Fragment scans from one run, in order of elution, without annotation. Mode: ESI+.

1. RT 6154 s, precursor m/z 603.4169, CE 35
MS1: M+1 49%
HIGH, over 30% at m/z 409.2838, 585.4220.
MID, 10 to 30% at m/z 345.3060, 586.6208.
LOW, up to 10% at m/z 327.3356, 328.2062, 410.3846, 545.3826, 546.5261, 557.6121, 567.4963.

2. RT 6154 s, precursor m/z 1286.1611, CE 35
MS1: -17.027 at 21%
HIGH, over 30% at m/z 820.6804, 1200.7362, 1227.1277, 1228.9766, 1241.1764, 1242.4045, 1254.8596, 1258.7844, 1268.4657.
MID, 10 to 30% at m/z 578.4445, 1056.1543, 1073.8003, 1128.6992, 1170.8718, 1224.0659, 1269.1791.

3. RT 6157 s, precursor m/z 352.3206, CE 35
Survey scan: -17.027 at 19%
HIGH, over 30% at m/z 335.2208.

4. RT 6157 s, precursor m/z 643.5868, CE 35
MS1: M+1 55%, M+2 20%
HIGH, over 30% at m/z 584.8799, 585.7491, 597.4391, 624.7289, 625.5932, 626.6486.
MID, 10 to 30% at m/z 361.2490, 433.2208, 451.3927, 503.5800, 511.3920, 537.3436, 551.3740, 555.2778, 583.6094, 596.1959, 599.5143, 607.7823.

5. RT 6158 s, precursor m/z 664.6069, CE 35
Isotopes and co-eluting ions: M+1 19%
HIGH, over 30% at m/z 552.3685, 608.6157, 646.6765.
MID, 10 to 30% at m/z 551.5273, 608.0064.
LOW, up to 10% at m/z 353.1450, 355.1267, 468.2551, 478.3923, 483.4698, 496.3336, 501.4819, 565.4714, 590.5137, 603.6264, 632.6678, 636.6730, 645.2861.

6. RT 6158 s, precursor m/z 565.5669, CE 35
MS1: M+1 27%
HIGH, over 30% at m/z 271.0948, 281.3375, 282.2941.
MID, 10 to 30% at m/z 253.1321, 327.3602, 433.1994, 547.5483.
LOW, up to 10% at m/z 403.1955, 507.5527, 546.7746, 548.5569.

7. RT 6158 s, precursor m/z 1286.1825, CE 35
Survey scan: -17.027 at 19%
HIGH, over 30% at m/z 504.6983, 534.0411, 954.9226, 957.8607, 1139.6902, 1173.8870, 1269.1284.
MID, 10 to 30% at m/z 987.5934, 1043.1146, 1133.0972, 1144.4557, 1195.8201.

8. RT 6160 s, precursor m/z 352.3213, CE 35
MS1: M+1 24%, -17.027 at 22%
HIGH, over 30% at m/z 335.2452.

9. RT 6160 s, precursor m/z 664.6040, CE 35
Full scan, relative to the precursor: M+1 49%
HIGH, over 30% at m/z 552.4121, 608.5428, 646.6638.
MID, 10 to 30% at m/z 551.2324, 607.5197.
LOW, up to 10% at m/z 354.8482, 441.3086, 496.5783, 505.0413, 515.4644, 532.4450, 537.6024, 577.7437, 592.2740, 618.5915, 632.0234, 645.2309, 658.5827.

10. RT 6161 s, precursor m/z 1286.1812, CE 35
HIGH, over 30% at m/z 633.6467, 679.3109, 719.7130, 842.1114, 921.6868, 1013.6716, 1084.1523, 1115.4669, 1133.2429, 1198.1898, 1239.7004, 1286.1885.
MID, 10 to 30% at m/z 515.5402, 775.3677, 833.8070, 945.9301, 1242.3171, 1269.2631.

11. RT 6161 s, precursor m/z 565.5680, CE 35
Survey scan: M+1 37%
HIGH, over 30% at m/z 271.1326, 282.3292, 309.3801.
MID, 10 to 30% at m/z 299.3713, 433.0778, 547.4821.
LOW, up to 10% at m/z 253.2103, 403.1810, 411.3334, 505.3043, 507.3795.

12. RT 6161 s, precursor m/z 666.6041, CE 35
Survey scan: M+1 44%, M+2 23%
HIGH, over 30% at m/z 649.8632, 650.6752.
MID, 10 to 30% at m/z 342.0339, 413.1310, 457.3288, 497.6606, 525.2525, 529.4222, 622.1473, 623.5434, 624.1811, 625.0737, 632.6937, 651.6266, 653.8337.
LOW, up to 10% at m/z 569.8293, 626.4977, 643.8331.

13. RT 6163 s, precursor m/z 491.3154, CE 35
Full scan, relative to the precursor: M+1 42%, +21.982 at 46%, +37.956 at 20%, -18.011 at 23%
HIGH, over 30% at m/z 353.3202, 403.1482, 433.5219, 472.4588, 473.4460.
MID, 10 to 30% at m/z 269.1404, 319.3421, 348.7068, 375.1452, 393.4171, 395.4714, 429.4275, 431.3665, 432.7709, 435.2495, 445.3771, 455.3405.
LOW, up to 10% at m/z 458.9217.

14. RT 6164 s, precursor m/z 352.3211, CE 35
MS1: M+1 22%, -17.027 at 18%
HIGH, over 30% at m/z 335.3507.
LOW, up to 10% at m/z 317.3339.

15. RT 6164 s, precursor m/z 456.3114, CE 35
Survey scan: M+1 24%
HIGH, over 30% at m/z 297.2097, 407.4113, 423.2759, 424.3342, 437.3612, 438.3102, 439.0143.
MID, 10 to 30% at m/z 228.9785, 315.3402, 357.3624, 393.0609, 396.4637, 399.2838, 406.6522, 425.2535.
LOW, up to 10% at m/z 323.3428, 410.2357, 420.3643.

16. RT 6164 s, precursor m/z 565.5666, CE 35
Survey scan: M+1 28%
HIGH, over 30% at m/z 271.0839, 281.3483, 309.3531.
MID, 10 to 30% at m/z 253.2045, 299.3555, 327.3370, 433.1882, 547.5317.
LOW, up to 10% at m/z 254.1712, 295.2264, 403.1578, 505.2797, 507.4310, 546.7612, 548.5002.

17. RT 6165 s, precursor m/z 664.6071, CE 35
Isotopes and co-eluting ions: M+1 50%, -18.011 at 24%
HIGH, over 30% at m/z 552.3685, 608.4984, 646.6613.
MID, 10 to 30% at m/z 496.5272, 607.2918.
LOW, up to 10% at m/z 313.3347, 358.1829, 396.4436, 479.0950, 498.0026, 577.7310, 592.7438, 619.3931, 620.6609, 636.6229, 647.7631, 648.8829, 655.7953.

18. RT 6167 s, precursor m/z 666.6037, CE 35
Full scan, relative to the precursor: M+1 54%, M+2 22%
HIGH, over 30% at m/z 647.8608.
MID, 10 to 30% at m/z 648.7679.
LOW, up to 10% at m/z 324.3785, 342.2197, 343.2276, 360.1796, 366.4156, 395.2192, 417.5007, 467.4085, 521.2439, 554.6500, 594.5693, 620.8476, 630.6271, 634.3245, 639.1336, 651.6151.

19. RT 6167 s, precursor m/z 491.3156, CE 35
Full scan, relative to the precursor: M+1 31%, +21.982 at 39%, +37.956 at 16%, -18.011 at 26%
HIGH, over 30% at m/z 433.4618, 472.5634, 473.4823.
MID, 10 to 30% at m/z 217.2148, 349.3994, 353.4113, 403.1043, 417.4918, 430.7344, 431.4938, 447.3266, 455.5162, 459.2115, 463.4384.
LOW, up to 10% at m/z 306.7956, 319.3810, 415.1979, 429.4030.

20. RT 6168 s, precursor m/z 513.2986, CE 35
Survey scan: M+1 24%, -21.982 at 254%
HIGH, over 30% at m/z 379.2557.
LOW, up to 10% at m/z 494.3734, 495.3813.

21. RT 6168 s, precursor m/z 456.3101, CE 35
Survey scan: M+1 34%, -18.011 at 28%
HIGH, over 30% at m/z 297.1464, 407.2314, 423.3311, 424.3604, 437.3607, 438.8335.
MID, 10 to 30% at m/z 202.1459, 219.0641, 230.2654, 393.4728, 395.4199, 410.3783, 411.2653, 413.4034, 425.2664, 438.1223.
LOW, up to 10% at m/z 229.2115, 400.2190.

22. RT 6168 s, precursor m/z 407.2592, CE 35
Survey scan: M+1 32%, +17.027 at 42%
HIGH, over 30% at m/z 379.2579, 389.2512.
MID, 10 to 30% at m/z 229.1678, 351.2529, 361.2994.
LOW, up to 10% at m/z 161.1118, 163.1245, 227.0189, 253.1246, 265.2654, 297.2273, 299.3036, 309.1827, 313.3207, 323.2119, 333.2103, 349.3218, 371.3521.

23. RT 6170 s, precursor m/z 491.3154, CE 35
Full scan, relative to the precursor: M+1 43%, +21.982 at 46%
HIGH, over 30% at m/z 431.4294, 433.4403, 472.4342, 473.3974.
MID, 10 to 30% at m/z 403.3982, 415.3568, 429.5211, 432.7248, 441.3745, 447.4083, 455.3835, 474.1915.
LOW, up to 10% at m/z 344.7700, 349.4279, 352.3862, 401.4295, 417.2518, 445.4892.

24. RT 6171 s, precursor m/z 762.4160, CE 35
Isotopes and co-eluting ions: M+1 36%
HIGH, over 30% at m/z 392.3849, 518.4282, 610.3776, 687.4419, 744.5600.
MID, 10 to 30% at m/z 364.3234, 374.2415, 461.4552, 500.3012, 517.4958, 535.4706, 536.3242, 592.4602, 659.5580, 743.6655.
LOW, up to 10% at m/z 350.2681, 641.4634, 669.4982.

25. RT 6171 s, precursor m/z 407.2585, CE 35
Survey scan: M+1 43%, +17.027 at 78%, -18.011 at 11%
HIGH, over 30% at m/z 379.2373, 389.3609.
MID, 10 to 30% at m/z 227.1954, 229.2089, 265.2113, 299.2554, 351.3274, 361.4404.
LOW, up to 10% at m/z 161.1525, 163.1378, 201.1744, 239.1929, 247.2199, 253.1097, 269.2442, 297.2758, 313.2809, 349.2979.

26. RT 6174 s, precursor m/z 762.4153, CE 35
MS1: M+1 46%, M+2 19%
HIGH, over 30% at m/z 392.2830, 518.3914, 610.3315, 687.5133, 744.6166.
MID, 10 to 30% at m/z 364.4022, 433.4683, 443.3004, 461.2677, 500.4213, 507.4328, 517.4633, 544.5804, 592.2952, 743.7770.
LOW, up to 10% at m/z 374.2067, 535.2010, 669.4251.

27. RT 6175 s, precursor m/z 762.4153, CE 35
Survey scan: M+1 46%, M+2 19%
HIGH, over 30% at m/z 392.2686, 393.3050, 518.4114, 610.4450, 611.3792, 687.3585, 688.4884, 745.5565.
MID, 10 to 30% at m/z 225.1885, 350.3957, 364.3628, 433.4745, 461.3058, 462.3781, 519.3318, 535.4822, 593.3864, 744.3924.

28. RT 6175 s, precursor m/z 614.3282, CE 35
HIGH, over 30% at m/z 595.5157.
MID, 10 to 30% at m/z 481.2780, 525.7216, 555.2911, 564.2488, 567.5701, 577.6031, 585.6422, 596.6430, 597.8139.
LOW, up to 10% at m/z 307.1418, 311.3777, 353.2911, 439.4083, 448.1277, 531.1197, 582.9311, 584.2710.

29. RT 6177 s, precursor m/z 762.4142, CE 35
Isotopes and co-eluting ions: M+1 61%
HIGH, over 30% at m/z 392.2997, 610.3812, 687.4874.
MID, 10 to 30% at m/z 460.9348, 500.3912, 518.4159, 535.2825, 544.4486, 584.4708, 744.5721.
LOW, up to 10% at m/z 225.1813, 350.2444, 443.2908, 457.4294, 517.2130, 536.2458, 592.5102, 669.3694.

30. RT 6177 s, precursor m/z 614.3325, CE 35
HIGH, over 30% at m/z 595.5284.
MID, 10 to 30% at m/z 331.2101, 441.3641, 481.2753, 511.1636, 513.5065, 526.6485, 539.4675, 553.5716, 555.5564, 567.5944, 569.5526, 581.6776, 585.6357, 596.4942.
LOW, up to 10% at m/z 556.4182, 578.3745, 597.6766.

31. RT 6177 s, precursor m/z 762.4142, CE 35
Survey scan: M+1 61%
HIGH, over 30% at m/z 364.4402, 392.3539, 393.3507, 518.4658, 610.3652, 611.5089, 687.4442, 688.4990, 744.3900, 745.6665.
MID, 10 to 30% at m/z 431.9816, 461.4406, 501.4152, 517.5467, 519.4214, 536.2177, 592.4857, 593.3547.

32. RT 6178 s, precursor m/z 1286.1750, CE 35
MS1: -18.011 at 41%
HIGH, over 30% at m/z 581.6578, 1027.0125, 1054.7830, 1104.1899, 1196.5039, 1199.0984, 1226.3555, 1243.3776, 1269.5632.
MID, 10 to 30% at m/z 489.4039, 626.8790, 653.2128, 882.3635, 902.3954, 1009.6251, 1024.4690, 1181.6770.

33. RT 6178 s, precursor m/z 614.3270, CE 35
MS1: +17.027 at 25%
HIGH, over 30% at m/z 567.7889, 595.5433, 596.5507.
MID, 10 to 30% at m/z 329.1746, 441.4545, 484.9792, 539.4283, 553.4240, 555.4485, 556.6072, 567.1887, 568.6454, 569.7237, 571.4515, 585.5217.
LOW, up to 10% at m/z 353.0677, 416.5109, 583.4318.

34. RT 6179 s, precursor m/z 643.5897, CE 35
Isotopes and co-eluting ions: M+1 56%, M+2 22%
HIGH, over 30% at m/z 413.3613, 477.4469, 585.7876, 624.6958, 625.5901, 626.5978.
MID, 10 to 30% at m/z 347.4291, 358.3154, 362.3535, 412.7206, 459.4673, 460.4048, 514.6816, 529.5758, 581.5458, 583.5042, 599.6689, 615.6206.

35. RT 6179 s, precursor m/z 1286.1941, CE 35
HIGH, over 30% at m/z 1267.9242.
MID, 10 to 30% at m/z 596.4725, 605.5297, 675.6228, 689.4648, 827.3870, 853.4008, 879.6249, 981.3468, 1013.5049, 1024.1782, 1032.2253, 1174.7043, 1225.1785, 1233.4440, 1240.8497, 1242.1155.
LOW, up to 10% at m/z 709.8092.

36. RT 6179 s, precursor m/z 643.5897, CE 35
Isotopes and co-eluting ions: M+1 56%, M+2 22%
HIGH, over 30% at m/z 414.2551, 585.7029, 601.7353, 625.9748, 626.7271, 627.4142.
MID, 10 to 30% at m/z 336.9434, 346.3511, 389.6893, 413.1877, 415.3825, 433.2297, 491.4922, 556.6163, 577.4858, 584.5096, 600.5794, 602.6713.

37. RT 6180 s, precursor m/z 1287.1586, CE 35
HIGH, over 30% at m/z 623.1699, 1008.6750, 1019.9004, 1114.7181, 1223.0029, 1227.0327, 1229.2039, 1250.5974, 1254.8169, 1269.2750.
MID, 10 to 30% at m/z 489.4560, 661.3297, 790.4814, 1041.3920, 1057.2729, 1243.9403, 1268.6267, 1269.9330.

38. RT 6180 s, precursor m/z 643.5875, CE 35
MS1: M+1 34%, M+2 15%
HIGH, over 30% at m/z 413.2704, 477.2248, 624.7173, 625.5073, 626.5671.
MID, 10 to 30% at m/z 284.2804, 347.3162, 442.1796, 460.4815, 497.4470, 513.4624, 514.5187, 555.4214, 585.6129, 598.6300, 599.5273, 601.4060, 615.1495.

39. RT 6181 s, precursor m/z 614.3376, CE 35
HIGH, over 30% at m/z 555.1486, 567.4882, 569.4668, 585.3205, 595.4461, 596.5259.
MID, 10 to 30% at m/z 422.1673, 453.2752, 483.4290, 513.4564, 525.4113, 551.5768, 553.4456, 564.8066, 568.5355, 582.5149, 583.5961, 597.5259.

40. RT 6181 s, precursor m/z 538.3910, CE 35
HIGH, over 30% at m/z 282.3120, 299.2797, 519.5455, 520.5997.
MID, 10 to 30% at m/z 283.0950, 331.2621, 460.4885, 464.3280, 479.6501, 495.6816, 503.9007, 510.3787, 515.9324, 521.3347.
LOW, up to 10% at m/z 353.2898, 405.3654, 492.8486, 502.6861.

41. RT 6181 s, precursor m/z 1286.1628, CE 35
HIGH, over 30% at m/z 722.2297, 894.9532, 1034.2206, 1224.0701, 1244.4579, 1267.3987, 1268.2461, 1268.8557.
MID, 10 to 30% at m/z 583.0856, 723.4413, 754.9083, 817.8848, 873.7542, 1067.8983, 1088.0453, 1094.4077, 1167.7220, 1241.9370.

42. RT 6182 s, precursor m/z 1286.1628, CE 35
HIGH, over 30% at m/z 506.4705, 523.5376, 716.8568, 735.6211, 789.6470, 844.9200, 912.4650, 943.9818, 1011.7039, 1030.4297, 1031.9824, 1042.6719, 1100.1282, 1228.9421, 1241.1826, 1242.8706, 1250.2463, 1269.1127.

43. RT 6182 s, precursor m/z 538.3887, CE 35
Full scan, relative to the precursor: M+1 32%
HIGH, over 30% at m/z 281.3361, 520.5143.
MID, 10 to 30% at m/z 519.5790.
LOW, up to 10% at m/z 253.3174, 295.1082, 307.3005, 324.0278, 394.7051, 406.9313, 477.4322, 478.5035, 479.5100, 480.5449, 492.4728, 493.3029, 504.5301, 510.4497, 521.5691.

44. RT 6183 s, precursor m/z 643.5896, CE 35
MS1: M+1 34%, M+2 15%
HIGH, over 30% at m/z 413.2684, 477.2316, 624.8595, 625.7390, 626.5352.
MID, 10 to 30% at m/z 383.2224, 414.3157, 432.3550, 449.3216, 451.4297, 455.4709, 460.4676, 513.2805, 514.4271, 583.1613, 585.6317, 599.6303, 615.5612.

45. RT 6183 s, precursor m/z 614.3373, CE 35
HIGH, over 30% at m/z 567.5075, 595.5327, 596.6622.
MID, 10 to 30% at m/z 429.4397, 445.5372, 447.5222, 481.3334, 499.4306, 539.3385, 554.8209, 555.6494, 558.3891, 564.1915, 568.6779, 569.6649, 583.5207, 585.5774, 597.7529.

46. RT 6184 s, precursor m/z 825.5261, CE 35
HIGH, over 30% at m/z 765.5843, 806.7541, 807.7397.
MID, 10 to 30% at m/z 463.2769, 550.2727, 565.5541, 634.5684, 657.6567, 681.5682, 693.0571, 694.5107, 709.9106, 711.2466, 724.9020, 737.8947, 743.3677, 749.4101, 779.7638.

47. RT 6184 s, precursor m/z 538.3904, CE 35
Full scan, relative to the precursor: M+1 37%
HIGH, over 30% at m/z 299.3056, 519.5919, 520.5618.
MID, 10 to 30% at m/z 174.9052, 340.7258, 380.3992, 450.3951, 492.3775, 502.3200, 503.5828, 510.4554, 521.3299.
LOW, up to 10% at m/z 163.1377, 215.8431, 360.2889, 366.2749, 407.2721, 479.3941.

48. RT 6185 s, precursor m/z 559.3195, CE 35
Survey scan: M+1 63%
HIGH, over 30% at m/z 501.5739, 515.6192, 540.4803, 541.4581.
MID, 10 to 30% at m/z 319.0058, 405.3403, 423.2400, 459.4669, 471.4981, 472.4101, 499.2634, 500.7940, 513.4787, 514.4611, 526.4260, 531.4995, 542.7103.
LOW, up to 10% at m/z 422.3542.

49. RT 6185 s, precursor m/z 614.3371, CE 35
HIGH, over 30% at m/z 567.8723, 595.5173, 596.4627.
MID, 10 to 30% at m/z 307.2473, 315.6631, 353.2872, 356.1916, 367.2493, 483.5352, 497.7592, 509.5649, 553.7131, 554.8252, 555.7269, 571.7585, 585.4163, 597.5726, 598.5778.

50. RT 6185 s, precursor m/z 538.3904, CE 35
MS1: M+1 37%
HIGH, over 30% at m/z 520.7758, 521.5670, 522.5558.
MID, 10 to 30% at m/z 283.2437, 386.3839, 393.3083, 411.3320, 431.3547, 439.4271, 479.1465, 481.3810, 493.4140, 494.3659, 495.1770, 503.6989, 504.5948, 511.4757, 529.6325.

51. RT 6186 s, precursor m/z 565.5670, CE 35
HIGH, over 30% at m/z 253.1980, 271.0963, 309.3787, 547.5378.
MID, 10 to 30% at m/z 327.3399, 433.1254, 477.4407, 505.3516, 507.3638.
LOW, up to 10% at m/z 295.1591, 313.1643, 381.1962, 403.3947, 506.4914, 519.5877, 529.6009, 537.5938, 548.6096.

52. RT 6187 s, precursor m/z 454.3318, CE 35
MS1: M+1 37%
HIGH, over 30% at m/z 423.3763.
MID, 10 to 30% at m/z 391.2732.

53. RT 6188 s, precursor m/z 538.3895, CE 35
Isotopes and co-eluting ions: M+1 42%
HIGH, over 30% at m/z 281.2968, 393.4135, 481.4328, 520.5960, 521.5193, 522.5438.
MID, 10 to 30% at m/z 251.1366, 283.3463, 295.3266, 409.4261, 435.4011, 451.4715, 465.5066, 493.2952, 495.3571, 503.5211, 507.3039, 511.2498.

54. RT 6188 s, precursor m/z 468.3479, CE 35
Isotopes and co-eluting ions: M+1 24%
HIGH, over 30% at m/z 423.3643.
MID, 10 to 30% at m/z 391.3025.
LOW, up to 10% at m/z 449.4144.

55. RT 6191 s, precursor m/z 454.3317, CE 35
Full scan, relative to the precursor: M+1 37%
HIGH, over 30% at m/z 423.3354.
MID, 10 to 30% at m/z 391.3070.

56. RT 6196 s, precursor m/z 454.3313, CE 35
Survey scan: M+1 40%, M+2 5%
HIGH, over 30% at m/z 423.3568.
MID, 10 to 30% at m/z 391.3051.
LOW, up to 10% at m/z 408.3247.

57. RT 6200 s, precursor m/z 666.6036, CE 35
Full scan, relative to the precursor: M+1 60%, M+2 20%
HIGH, over 30% at m/z 648.7386, 649.4648.
MID, 10 to 30% at m/z 371.2338, 423.2946, 429.4412, 457.3232, 458.6647, 483.2609, 489.6566, 499.7092, 500.5008, 528.4670, 553.3436, 606.4432, 609.4875, 621.8567, 625.4006, 635.7373.

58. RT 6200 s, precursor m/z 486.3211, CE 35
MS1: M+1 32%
HIGH, over 30% at m/z 229.1423, 455.2353.
MID, 10 to 30% at m/z 285.1224, 423.3721.
LOW, up to 10% at m/z 158.9693, 227.2122, 247.0649, 303.2574, 422.5116, 437.2866, 441.3149, 454.4620, 457.4785, 467.3813, 468.4763.

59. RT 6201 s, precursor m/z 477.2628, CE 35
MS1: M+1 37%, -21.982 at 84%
HIGH, over 30% at m/z 445.3877.
MID, 10 to 30% at m/z 313.2673, 325.1611.
LOW, up to 10% at m/z 251.0392, 279.1210, 293.1375, 431.2102, 433.3654, 449.3744, 459.3748.

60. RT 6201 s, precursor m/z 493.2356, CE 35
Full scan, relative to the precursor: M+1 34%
HIGH, over 30% at m/z 341.0883, 461.2862, 474.4550, 475.4026.
MID, 10 to 30% at m/z 294.9911, 309.1154, 379.3261, 405.3735, 419.2162, 433.2918, 435.3588, 447.4156, 476.1093.
LOW, up to 10% at m/z 223.0518, 267.0448, 270.9568, 323.1622, 393.2473.

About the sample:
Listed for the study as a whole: Petroselinum crispum, blank sample
MS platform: LTQ-FT (Thermo Fisher Scientific)
Sample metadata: cultivar: Paramount; organism: Petroselinum crispum; tissue: root; treatment: cultivation shelf grown
Data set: LC-MS analysis of parsley
